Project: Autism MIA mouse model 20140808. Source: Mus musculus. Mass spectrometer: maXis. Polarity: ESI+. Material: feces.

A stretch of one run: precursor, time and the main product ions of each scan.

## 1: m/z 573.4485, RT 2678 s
        Mass           RA
=========================
    218.1705           79
    219.1161          100
    235.1382           64
    236.9927           66
    246.1246           66
    301.2155           69
    338.0951           69
    373.2293           70
    386.2522           88
    469.2647           67
    527.3986           76
    545.2739           69
    553.3971           63
    554.0194           81
    560.3182           81
    570.3506           69
    571.3392           93
    571.6811           72

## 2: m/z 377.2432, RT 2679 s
        Mass           RA
=========================
    130.9683           13
    150.0808            8
    155.0096           18
    215.8065           13
    224.1434           15
    225.2253           15
    239.0355           11
    246.1835           14
    262.1557           12
    270.1780           13
    279.8360           12
    284.3278           10
    319.2182           12
    338.0654           11
    360.2632            9
    375.2175           10
    375.2847           13
    377.2445          100

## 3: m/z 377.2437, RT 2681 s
        Mass           RA
=========================
    104.8707           18
    106.0632           14
    135.0455           16
    141.0823           12
    161.1267           13
    165.0882           10
    244.9620           15
    255.2254            7
    269.1298           14
    315.8273           17
    318.2348           13
    331.1835           12
    336.2799           12
    374.1705           13
    375.0711           15
    375.2782           17
    375.7299            7
    377.2411          100

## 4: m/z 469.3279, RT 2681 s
        Mass           RA
=========================
     45.0531           16
     55.0291           19
    124.9340           17
    144.0836           24
    172.1127           16
    188.1647           16
    190.0843           17
    198.9779           16
    216.1342           18
    218.1496           17
    224.1493           17
    294.3150           19
    393.2778           19
    443.3354           15
    466.3410           45
    466.4597           19
    467.3206           57
    469.3303          100

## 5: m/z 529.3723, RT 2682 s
        Mass           RA
=========================
    183.0075           17
    209.0170           18
    323.2494           15
    341.3035           22
    347.2456           20
    409.3152           15
    463.1895           17
    473.2966           17
    502.5546           17
    510.4680           19
    512.3912           20
    525.2950           16
    526.4440           15
    526.8228           22
    527.3766           54
    527.4222           17
    527.4636           16
    529.3728          100

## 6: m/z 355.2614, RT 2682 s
        Mass           RA
=========================
    101.0416           38
    109.1076           38
    114.0856           26
    122.1012           27
    198.9754           23
    200.1186           34
    227.1096           35
    237.8905           29
    255.1287           26
    295.2785           41
    315.8419           33
    341.2431           38
    342.0370           27
    343.1927           36
    353.1546           27
    353.2892           34
    353.3639           29
    355.2622          100

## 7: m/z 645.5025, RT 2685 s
        Mass           RA
=========================
    233.2091           24
    264.2648           22
    280.2690           25
    291.2364           24
    337.2410           24
    349.2344           36
    363.2685           37
    443.3277           29
    513.2076           22
    545.2368           22
    629.6022           33
    642.4268           30
    642.4655           36
    642.5848           37
    642.8817           24
    643.3997           29
    643.4863           78
    645.4970          100

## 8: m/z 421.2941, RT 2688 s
        Mass           RA
=========================
    111.0876           17
    125.1099           19
    137.0659           23
    184.0729           16
    191.1801           19
    200.8958           16
    201.1721           18
    205.0630           18
    262.1562           18
    321.1685           20
    361.2608           22
    362.1760           18
    365.2325           17
    385.1979           16
    403.3391           18
    418.2542           18
    419.2899           30
    421.2943          100

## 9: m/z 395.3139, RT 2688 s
        Mass           RA
=========================
    117.0590           14
    134.8864           18
    144.0815           31
    149.0208           15
    155.0035           15
    181.9787           14
    200.1609           17
    225.1392           16
    252.2138           17
    262.7231           14
    268.1830           12
    268.2177           14
    306.3066           15
    372.8492           14
    393.2190           32
    393.3126           31
    393.7092           20
    395.3143          100

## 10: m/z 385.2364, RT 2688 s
        Mass           RA
=========================
    161.0790           54
    241.8015           51
    245.0558           57
    317.1154           30
    324.3515           68
    325.0753           71
    330.2837           14
    338.3365           19
    345.2439           57
    354.1643           73
    359.2153           57
    371.2997           48
    382.2999           57
    382.3427           43
    383.1907           56
    383.2755          100
    383.2891           59
    383.3050           71

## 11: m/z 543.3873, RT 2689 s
        Mass           RA
=========================
    241.1402           26
    248.1315           24
    256.1575           26
    258.9785           53
    289.1736           27
    308.2027           26
    336.1420           27
    380.2149           24
    461.1989           29
    472.1096           39
    490.8026           25
    510.3463           24
    523.9561           25
    540.3217           27
    540.8431           25
    541.1561           25
    541.4336           30
    543.3839          100

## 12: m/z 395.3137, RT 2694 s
        Mass           RA
=========================
    108.8606            4
    121.1038            5
    140.9648            5
    145.0978            5
    171.1238            4
    190.0629            6
    193.1953            5
    227.9707            4
    237.0818            4
    253.1580            4
    264.2618            4
    307.2542            4
    318.2818            4
    327.2271           13
    379.3114            5
    385.7917            4
    393.3141           11
    395.3118          100

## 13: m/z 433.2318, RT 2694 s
        Mass           RA
=========================
     87.1185           15
     93.0743           16
    123.1117           15
    135.1083           16
    149.0986           15
    157.0915           18
    176.1360           15
    209.1351           21
    214.1336           20
    224.0993           18
    245.2291           18
    263.2296           30
    313.2766           24
    375.2050           21
    415.2345           16
    417.2467           16
    431.3352           19
    433.2336          100

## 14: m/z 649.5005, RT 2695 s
        Mass           RA
=========================
    262.2538           28
    264.2647           27
    337.2354           38
    337.2876           22
    509.4541           47
    510.4570           36
    629.5949           26
    645.4819           37
    646.4052           28
    646.4583           32
    646.4933           27
    646.5272           35
    647.3754           27
    647.4346           30
    647.4824           43
    647.4908           32
    647.5121           45
    649.4977          100

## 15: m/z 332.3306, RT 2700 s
        Mass           RA
=========================
     91.0556           31
    115.0475            5
    135.0942           44
    147.1237           53
    151.1620           36
    194.8763           32
    240.2626           23
    263.0550           24
    280.9350           24
    282.9483           45
    290.9445           21
    291.1480           28
    293.2963           35
    301.1602           20
    328.2196           27
    330.2292           14
    330.3448           17
    332.3329          100

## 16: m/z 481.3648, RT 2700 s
        Mass           RA
=========================
    105.0745           27
    156.1432           27
    175.1501           32
    188.1076           27
    220.0689           27
    220.1722           27
    308.2908           31
    321.2360           28
    353.2553           39
    377.2697           27
    384.3162           27
    405.2779           28
    461.2156           74
    466.4130           31
    479.2067           70
    479.3175           35
    479.4476           40
    481.3629          100

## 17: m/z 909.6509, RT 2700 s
        Mass           RA
=========================
    184.0634           25
    202.1291           27
    208.0176           25
    281.1117           24
    365.2018           25
    395.3203           26
    437.2110           26
    469.3334           27
    479.2138           37
    499.2877           35
    606.5910           24
    748.7543           25
    794.5176           25
    846.5487           25
    905.5177           25
    905.7014           34
    907.7000           27
    909.6440          100

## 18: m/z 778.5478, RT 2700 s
        Mass           RA
=========================
     72.9424           11
    145.9635           10
    146.9763           11
    166.1606           10
    184.0742          100
    343.1962           11
    389.3068           22
    420.3141           14
    421.2849           17
    435.3794           11
    708.4459           14
    709.3868           15
    710.3932           11
    771.2067           11
    774.5327           10
    775.5753           11
    776.5971           11
    778.5454           15

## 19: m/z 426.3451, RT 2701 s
        Mass           RA
=========================
    108.9973           33
    119.0812           30
    131.0935           28
    133.1000           33
    145.1022           43
    149.1371           28
    174.1383           28
    175.1524           27
    189.1632           31
    199.1473           27
    213.1739           27
    225.1686           30
    283.1655           27
    367.2937           33
    368.3050           27
    407.3264          100
    408.3318           37
    424.3756           30

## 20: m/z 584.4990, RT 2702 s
        Mass           RA
=========================
    136.1407           67
    141.0919           57
    149.0230           67
    188.1074           60
    195.1010           57
    217.1171           87
    238.1632           67
    261.1040           74
    269.1723           66
    281.1314           64
    303.2512           96
    312.2543           63
    420.2444           67
    486.4327           63
    501.2308           61
    542.6066           61
    582.4708           60
    584.4983          100

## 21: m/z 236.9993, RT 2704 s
        Mass           RA
=========================
     58.0399           33
    132.9824           37
    178.1149           19
    201.1152           43
    203.0685           31
    221.8480            5
    224.1343           30
    235.0727           32
    235.1304          100
    235.2689            9
    236.9960           62

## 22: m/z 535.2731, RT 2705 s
        Mass           RA
=========================
    142.0216           24
    198.0980           23
    200.7657           23
    203.1337           24
    237.1025           28
    334.2227           24
    426.3110           23
    463.2896           42
    464.2162           24
    465.3643           27
    471.3380           23
    505.2496           27
    532.3406           25
    532.8771           25
    533.2571          100
    533.3201           58
    533.3721           30
    535.2702           66

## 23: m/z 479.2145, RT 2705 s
        Mass           RA
=========================
    112.9415           18
    124.9364           17
    170.1286           21
    222.1533           21
    235.1136           22
    240.2360           17
    251.1882           19
    255.2255           19
    260.2020           20
    298.1963           22
    461.2014           49
    461.8206           18
    462.2105           40
    462.4557           26
    464.0796           17
    465.3269           17
    477.3366           28
    479.2158          100

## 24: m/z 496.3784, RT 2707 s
        Mass           RA
=========================
    202.1221            8
    215.1283           18
    217.1427           10
    218.1597           13
    228.1374            8
    230.1564            8
    243.1596           12
    285.2027            8
    300.2306           22
    301.2332           10
    312.1915            8
    326.2097            8
    343.2136           18
    357.2267           13
    372.2545          100
    373.2590           39
    480.3485           15
    496.3768           28

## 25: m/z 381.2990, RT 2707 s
        Mass           RA
=========================
    106.9150           52
    124.9965           73
    163.1474           59
    171.0872          100
    184.0689           71
    211.0371           57
    266.1538           73
    266.1797           71
    295.1588           52
    319.3040           57
    336.3352           70
    365.1755           75
    366.3201           68
    375.8925           51
    377.8612           51
    378.2749           63
    379.2191           84
    379.2790           75

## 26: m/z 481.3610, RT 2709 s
        Mass           RA
=========================
    124.9440           23
    158.0898           19
    199.0988           22
    216.0989           23
    223.1059           19
    231.1245           27
    265.1393           20
    278.1789           22
    280.2645           21
    315.3014           20
    404.7458           22
    423.3486           20
    461.2017           48
    466.4431           19
    478.4191           23
    479.2126          100
    479.3703           22
    481.3592           81

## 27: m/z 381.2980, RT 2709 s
        Mass           RA
=========================
    106.0695           16
    172.9100           22
    213.1538           26
    283.1089           19
    291.2159           21
    321.1719           27
    329.2940           10
    338.3363           27
    339.1854           23
    366.1182           18
    374.7366           16
    379.1530           37
    379.1951           26
    379.2455           23
    379.2822          100
    379.3351           18

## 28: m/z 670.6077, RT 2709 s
        Mass           RA
=========================
    164.0171           23
    171.1132           24
    265.1458           26
    276.1695           22
    289.1362           21
    327.2285           26
    328.2232           24
    497.3303           21
    571.8236           25
    605.3038           23
    630.3690           22
    636.3260           22
    667.3452           25
    667.4471           22
    667.5212           33
    668.5238           47
    668.5956          100
    670.6099           77

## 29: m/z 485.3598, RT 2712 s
        Mass           RA
=========================
     97.0033           22
    160.0006           21
    200.0511           19
    222.1476           21
    253.1076           21
    254.1595           37
    267.1180           37
    322.7490           22
    428.3630           21
    447.3186           53
    459.2521           25
    459.3008           20
    465.3332           63
    466.6708           20
    467.3240           25
    467.3842           20
    472.3020           23
    483.3490          100

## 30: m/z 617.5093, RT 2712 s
        Mass           RA
=========================
    137.0635           16
    146.9791           16
    150.9861           15
    167.0282           14
    264.2581           15
    268.9769           17
    295.8388           14
    333.1881           18
    333.2389           15
    446.3052           16
    552.4713           15
    577.3836           21
    578.3829           19
    602.6210           17
    614.4739           50
    615.4725           38
    615.5540           36
    617.5102          100

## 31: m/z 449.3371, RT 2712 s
        Mass           RA
=========================
     98.9854           37
    126.1283           33
    175.1475           36
    188.0936           43
    216.1253           49
    219.1408           34
    231.1488           40
    265.0260           40
    282.2798           38
    325.6921           42
    331.1948           38
    335.3038           37
    346.1939           58
    377.1965           42
    415.3028           37
    430.2928           35
    446.2859           43
    447.3586          100

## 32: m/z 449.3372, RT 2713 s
        Mass           RA
=========================
    120.1056           31
    139.1480           36
    188.0969           33
    189.1154           40
    201.1213           38
    203.1113           34
    216.1219           30
    231.1538           61
    344.2225           30
    373.1902           38
    379.3005           35
    386.2173           38
    391.2236           33
    418.2746           32
    434.3431           38
    434.4923           50
    447.2968          100
    447.3609           81

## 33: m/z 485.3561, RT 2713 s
        Mass           RA
=========================
    162.1306           17
    198.2049           23
    200.0804           18
    216.1371           18
    230.1131           18
    257.1642           18
    259.1578           24
    290.1483           18
    380.2848           18
    447.3219           19
    447.3311           42
    449.3225           18
    459.3083           32
    465.3325           27
    482.2355           23
    482.3691           18
    483.3507           56
    485.3578          100

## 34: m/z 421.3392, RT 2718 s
        Mass           RA
=========================
    147.1573           56
    186.1463           53
    198.0897           45
    198.9330           61
    200.0705           40
    212.1184           60
    217.0556           40
    262.2555           40
    283.2090           48
    297.6950           46
    335.3616           42
    338.2664           44
    399.2118           54
    407.2695           45
    407.3497           61
    418.3727           66
    419.3269           42
    421.3374          100

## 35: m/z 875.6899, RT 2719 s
        Mass           RA
=========================
    146.9812           26
    449.3358          100
    450.2752           21
    450.3413           31
    467.3475           73
    468.3456           26
    471.3470           28
    483.3153           25
    621.4670           43
    695.5718           25
    697.5987           25
    742.5746           30
    745.4944           29
    748.5035           22
    793.4614           32
    808.5287           23
    872.5573           25
    875.6872           54

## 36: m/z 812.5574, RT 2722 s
        Mass           RA
=========================
     97.0640           24
    125.0021           27
    146.9806           95
    184.0744          100
    186.0760           22
    252.1481           25
    609.5429           25
    627.5468           26
    741.5647           31
    753.4634           27
    755.5093           32
    808.6217           31
    809.5380           54
    809.5953           31
    809.6507           41
    810.5925           88
    810.6129           75
    810.7009           30

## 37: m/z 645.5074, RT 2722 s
        Mass           RA
=========================
    252.2768           22
    282.2837           21
    297.1707           21
    312.2652           25
    337.2729           22
    343.1889           22
    349.2307           26
    553.4672           21
    561.3117           22
    612.8956           39
    628.3408           23
    628.5966           38
    642.4827           42
    642.5366           22
    642.6165           30
    643.4811          100
    643.5132           42
    643.5720           35

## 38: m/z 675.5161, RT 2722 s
        Mass           RA
=========================
    193.1204           17
    260.0662           18
    321.0258           17
    365.2475           22
    376.2779           17
    393.2608           20
    432.2815           22
    504.7321           21
    536.5242           17
    538.5211           19
    619.5049           19
    657.4978           24
    671.6176           17
    672.4570           53
    672.6316           19
    673.4969           80
    673.9595           17
    675.5169          100

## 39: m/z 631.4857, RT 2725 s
        Mass           RA
=========================
    134.1114           29
    136.0620           29
    208.0004           29
    209.1433           27
    264.1267           26
    297.2392           29
    319.1864           27
    328.2362           42
    350.1936           28
    495.4482           26
    565.4364           32
    565.5168           34
    616.4744           28
    617.4771           34
    628.5161           36
    628.5312           31
    629.4756           71
    631.4857          100

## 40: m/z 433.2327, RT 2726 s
        Mass           RA
=========================
    123.1140           11
    135.1105           12
    155.0098           13
    172.1161           11
    176.0653           11
    188.1077           11
    203.1086           10
    245.2259           15
    249.1285           16
    263.2325           15
    313.2615           11
    337.2756           22
    360.2222           11
    361.1890           10
    389.1967           12
    430.3326           14
    431.3148           63
    433.2317          100

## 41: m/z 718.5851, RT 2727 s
        Mass           RA
=========================
    184.0729           61
    252.1285           30
    266.2772           44
    284.2909           68
    357.2019           35
    364.2641           29
    401.2174           29
    428.2356           31
    501.1960           52
    538.5292           89
    539.5292           43
    556.5281          100
    557.5459           31
    612.4973           35
    715.5172           39
    715.5515           36
    716.5507           77
    718.5847           45

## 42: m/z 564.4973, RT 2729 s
        Mass           RA
=========================
    119.0857           29
    168.9741           28
    267.1225           26
    270.2896           27
    283.1091           27
    293.2216           26
    434.2809           26
    479.5727           31
    493.3786           31
    497.2198           30
    509.2769           26
    520.4119           30
    532.3552           27
    549.3353           30
    555.8934           28
    562.3569           53
    562.4211           43
    564.4967          100

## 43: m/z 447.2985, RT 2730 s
        Mass           RA
=========================
    147.0079           26
    187.1025           23
    216.1502           29
    230.1527           38
    297.1601           27
    377.1690           25
    379.2805           24
    381.3706           27
    389.2089           36
    391.2543           28
    428.3583           24
    430.2411           25
    444.2733           38
    444.8105           38
    445.2943           41
    445.3758           31
    445.7839           27
    447.2978          100

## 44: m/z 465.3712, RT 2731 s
        Mass           RA
=========================
    188.0993           51
    237.0659           47
    289.7448           54
    314.1757           67
    327.2186          100
    327.7979           46
    332.2157           66
    385.1973           54
    391.2583           60
    395.1920           66
    395.2646           48
    396.2258           58
    402.3247           71
    432.7360           59
    448.3570           65
    463.3273           73
    463.3405           67
    463.4146           57

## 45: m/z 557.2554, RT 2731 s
        Mass           RA
=========================
    163.9963           66
    185.1246           55
    200.1545           59
    249.2720           55
    278.1383           59
    354.8819           54
    382.7613           66
    456.2429           56
    469.7716           69
    489.3306           54
    553.0726           56
    554.3742          100
    554.4071           71
    554.8904           56
    555.2867           62
    555.3336           62
    555.3870           66
    555.4523           66

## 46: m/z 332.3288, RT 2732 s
        Mass           RA
=========================
    128.1728           57
    202.0805           50
    204.9967           29
    240.2650           41
    240.2917           33
    240.8986           27
    241.2771           43
    264.1777           39
    291.9688           26
    299.2610           37
    315.0498           26
    332.3273          100

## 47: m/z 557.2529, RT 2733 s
        Mass           RA
=========================
     88.9916           36
    134.0768           29
    188.1048           43
    462.3506           32
    499.3497           29
    509.3480           29
    535.2120           32
    537.4961           34
    538.4692           28
    538.6169           40
    539.2263           35
    550.6636           39
    554.0330           45
    554.3769           71
    555.3724           39
    555.4200           64
    555.4789           28
    557.2501          100

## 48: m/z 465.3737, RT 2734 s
        Mass           RA
=========================
     61.0253           70
    111.1147           66
    126.9626           57
    131.1687           64
    178.1231           53
    187.0753           67
    247.0830           64
    251.0924           58
    327.2178           72
    361.1319           51
    381.2115           53
    392.3605           64
    400.6833           66
    421.3395           51
    427.3508           51
    439.3380           53
    447.4061           53
    463.3494          100

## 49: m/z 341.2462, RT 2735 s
        Mass           RA
=========================
     92.8672           30
    120.0228           41
    215.2581           48
    226.9479           45
    265.1621           24
    265.7193            5
    281.1386           23
    291.0024           46
    320.1040           23
    336.2258           14
    338.1354           11
    339.1930           61
    339.2844           60
    341.2500          100

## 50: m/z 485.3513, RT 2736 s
        Mass           RA
=========================
     61.0580           52
    160.0158           56
    172.1344           45
    199.0623           52
    201.1015           45
    203.0519           46
    221.1796           50
    225.1331           53
    254.1437           54
    319.7198           50
    351.7025           51
    423.5001           49
    452.8021           48
    459.3015          100
    469.8120           44
    481.2635           54
    482.8177           47
    483.3741           91

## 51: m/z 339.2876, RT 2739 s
        Mass           RA
=========================
    200.1496           54
    235.2970           65
    283.0356           51
    291.2840           76
    303.3245           64
    314.0847           16
    328.1911           67
    337.0905           49
    337.2290           59
    337.2856          100

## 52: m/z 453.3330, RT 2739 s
        Mass           RA
=========================
     79.0004           78
    124.9565           75
    142.9548           74
    173.0932           64
    182.9753           62
    187.0390          100
    195.0153           65
    225.2257           62
    361.3327           67
    413.2875           83
    417.2423           64
    420.2452           67
    437.2104           74
    438.2848           65
    450.3531           76
    450.7567           75
    451.2846           65
    451.3902           76

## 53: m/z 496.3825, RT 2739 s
        Mass           RA
=========================
    158.0924           57
    216.1371           55
    226.9748           56
    227.0108           55
    230.1644           68
    284.1942           68
    322.3334           55
    322.3553          100
    330.9598           56
    373.2488           86
    415.2828           57
    433.9620           71
    472.7389           57
    480.3425           64
    493.3643           62
    494.1784           65
    494.3195           69
    494.3621           78

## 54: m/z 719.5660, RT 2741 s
        Mass           RA
=========================
    184.0728          100
    254.2443           25
    254.2769           41
    260.0291           27
    264.7316           28
    266.2851           22
    284.2961           37
    356.2667           28
    386.7175           25
    493.3167           23
    538.5274           50
    556.5278           68
    557.5327           55
    577.5170           27
    654.4355           24
    716.5372           26
    717.4823           25
    717.5332           32

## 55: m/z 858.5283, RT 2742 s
        Mass           RA
=========================
    104.1086           20
    186.0787           24
    193.1730           23
    207.9988           53
    216.9299           25
    226.9417           23
    235.0620           25
    279.2645           21
    556.4323           20
    584.8687           27
    600.4557           20
    675.5479           28
    706.1546           20
    790.5300           58
    854.5667           21
    854.9819           21
    855.6050           24
    858.5266          100

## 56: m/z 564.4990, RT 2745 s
        Mass           RA
=========================
    144.8154           19
    151.0764           21
    162.0904           18
    226.9515           31
    260.0745           19
    264.2729           18
    295.1252           20
    308.1291           36
    308.1544           19
    393.2169           22
    405.3430           21
    430.9083           22
    530.3211           26
    544.5201           22
    561.3846           21
    562.3817           22
    562.4163           52
    564.4968          100

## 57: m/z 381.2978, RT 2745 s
        Mass           RA
=========================
    135.0021           12
    149.1328           16
    158.9664           17
    171.0876           12
    174.0733           14
    175.9620           17
    196.0054           16
    211.0750            8
    230.1497           11
    291.2709           12
    313.0957           26
    335.0680           11
    335.2391            9
    347.2574           18
    378.3800           22
    379.1556           38
    379.3398           18
    381.2986          100

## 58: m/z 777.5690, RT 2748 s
        Mass           RA
=========================
    146.9759           24
    146.9961           26
    184.0736           85
    261.1463           23
    264.2629           27
    350.2462           25
    385.2765           36
    448.3117           25
    573.4992           24
    709.3740           32
    711.3697           32
    712.3814           25
    773.0311           26
    774.5527           52
    774.6322           23
    775.5624           31
    777.5646           38
    777.5715          100

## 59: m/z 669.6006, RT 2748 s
        Mass           RA
=========================
    139.1105           36
    221.1147           40
    255.1180           37
    264.2758           51
    333.2683           35
    386.2760           37
    389.1773           40
    403.2076           41
    473.2407           35
    479.2187           71
    491.3405           37
    507.8064           40
    514.5319           38
    645.7614           39
    666.4825           36
    667.4621           36
    667.5306           76
    669.6005          100

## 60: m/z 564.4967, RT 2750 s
        Mass           RA
=========================
    158.9698           27
    174.0995           29
    215.1298           28
    216.1284           26
    226.9463           24
    258.9845           25
    284.2900           23
    295.1281           42
    308.1190           26
    338.9258           23
    371.1542           29
    392.1996           26
    420.2453           31
    561.7033           24
    562.3718           25
    562.4281           30
    562.5216           23
    564.4919          100

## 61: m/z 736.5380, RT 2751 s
        Mass           RA
=========================
    183.1125           34
    186.0843           33
    210.0648           33
    218.1608           33
    265.2561           33
    284.3116           32
    307.1425           33
    388.6753           35
    400.2542           33
    420.7876           36
    453.2341           35
    528.3466           33
    715.5724           34
    733.5329           55
    733.5583           37
    733.5659          100
    734.3465           35
    734.5779           46

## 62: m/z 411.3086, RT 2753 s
        Mass           RA
=========================
    119.0881           51
    147.1217           58
    155.0126           43
    201.1639           40
    202.1720           53
    207.1873           41
    241.0634           49
    264.2639           48
    264.2955           51
    311.2617           41
    340.2892           57
    354.2323           40
    371.1827           46
    380.2156           43
    394.0808           51
    409.3240           66
    409.3980           51
    411.3120          100

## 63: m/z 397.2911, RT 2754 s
        Mass           RA
=========================
    109.0744           37
    131.0870           26
    136.1248           41
    175.1477           37
    205.1998           31
    208.1699           30
    264.2758           26
    274.2269           30
    311.2438           34
    352.2325           44
    379.3329           40
    394.2067           28
    394.3686           35
    395.1390           53
    395.1868           29
    395.2141           52
    395.2737           48
    397.2960          100

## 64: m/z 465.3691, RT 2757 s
        Mass           RA
=========================
    107.0877           36
    138.9368           28
    144.0766           38
    203.1849           32
    225.1688           32
    239.0756           30
    276.1363           28
    338.0254           36
    350.1861           26
    368.3625           30
    380.2339           27
    420.2692           25
    422.3507           22
    427.1495           24
    439.3517           26
    462.2695           25
    463.3506           40
    465.3656          100

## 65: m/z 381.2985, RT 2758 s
        Mass           RA
=========================
    132.9924           34
    212.1419           34
    231.1609           31
    239.2941           27
    261.1461           35
    262.0820           33
    280.1358           25
    282.7846            5
    311.1313           24
    311.2050           35
    315.2308           54
    333.1337           34
    368.2330           39
    377.3704           19
    378.3010           43
    379.2823           70
    379.3158           39
    381.2968          100

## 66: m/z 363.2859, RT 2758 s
        Mass           RA
=========================
    125.0698           37
    158.9723           54
    170.1159           58
    185.0738           44
    190.9766           34
    191.1581           38
    226.9521           57
    235.9103           32
    261.0208           33
    297.1263           32
    306.2751           36
    321.1720           34
    346.2939           32
    361.0907           31
    361.1633           39
    361.2484           45
    361.3656           41
    363.2865          100

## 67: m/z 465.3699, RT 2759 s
        Mass           RA
=========================
    147.1193           21
    184.8011           16
    187.0352           20
    194.9629           18
    251.0833           21
    268.0652           22
    294.1797           23
    348.4182           21
    351.2075           43
    363.2902           18
    367.3225           18
    372.2436           21
    433.3624           16
    445.2274           23
    449.9305           21
    462.3265           17
    463.2119           24
    465.3713          100

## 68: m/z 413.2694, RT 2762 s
        Mass           RA
=========================
    132.0699           39
    145.0474           35
    147.1166           30
    151.0748          100
    156.0042           32
    165.0936           25
    189.1674           35
    206.1179           27
    217.0149           31
    219.1850           36
    239.2419           24
    361.3553           34
    371.1477           24
    377.1349           27
    378.2903           36
    411.3094           41
    411.3623           26
    413.2672           59

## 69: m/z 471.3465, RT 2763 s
        Mass           RA
=========================
    137.0985           39
    161.0891           30
    162.8707           44
    187.0375           42
    216.1371           50
    218.1530           35
    272.1365           45
    282.1831           32
    340.1201           45
    350.6815           30
    359.9732           30
    380.3196           45
    386.1039           42
    399.1728           31
    433.3615           32
    467.4274           35
    469.3344           54
    471.3399          100

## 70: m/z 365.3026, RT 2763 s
        Mass           RA
=========================
    123.0390           30
    158.9693           55
    173.1324           43
    220.0691           35
    226.9358           32
    226.9628           47
    259.1321           29
    318.1999           27
    324.3371           27
    335.1547           43
    335.7264           48
    345.2882           27
    350.1976           27
    360.2599           47
    363.1580           37
    363.2360           26
    363.2881          100
    365.3021           96

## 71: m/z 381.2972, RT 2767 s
        Mass           RA
=========================
    100.0726           17
    108.9477           19
    130.8593           12
    132.0997           22
    136.0459           22
    171.1419           20
    191.1361           17
    275.0737           22
    304.9162           17
    319.2614           35
    337.1818           14
    351.6877           13
    377.0693           21
    378.3252           13
    379.1843           30
    379.2510           23
    379.2798           22
    381.2993          100

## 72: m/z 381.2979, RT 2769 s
        Mass           RA
=========================
    115.8531           12
    229.0918           14
    239.0237           18
    252.2612            5
    315.2147           17
    324.0043           25
    334.1581           11
    362.7213           17
    376.7837           11
    377.3049           11
    378.0043            6
    378.2247           16
    378.3214           16
    379.2708           26
    379.3185           21
    381.2943          100

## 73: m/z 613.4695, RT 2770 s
        Mass           RA
=========================
    198.9698           54
    204.0563           53
    279.2381           59
    281.1620           55
    329.2871           50
    400.3378           51
    406.9517           60
    461.1976           53
    501.1859           76
    507.3179           54
    548.3804           47
    569.1940          100
    569.3210           60
    571.1871           51
    610.0590           52
    611.3350           57
    611.4505           51
    613.4660           85

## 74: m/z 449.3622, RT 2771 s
        Mass           RA
=========================
    148.0757           34
    195.1097           37
    231.1610           31
    268.1812           31
    334.1726           30
    362.2026           36
    380.2616           31
    382.2996           50
    383.2064           41
    390.2319           33
    392.2981           36
    418.2713           34
    427.3885           31
    432.2736           34
    446.3475           31
    447.2326           34
    447.3004          100
    447.4033           55
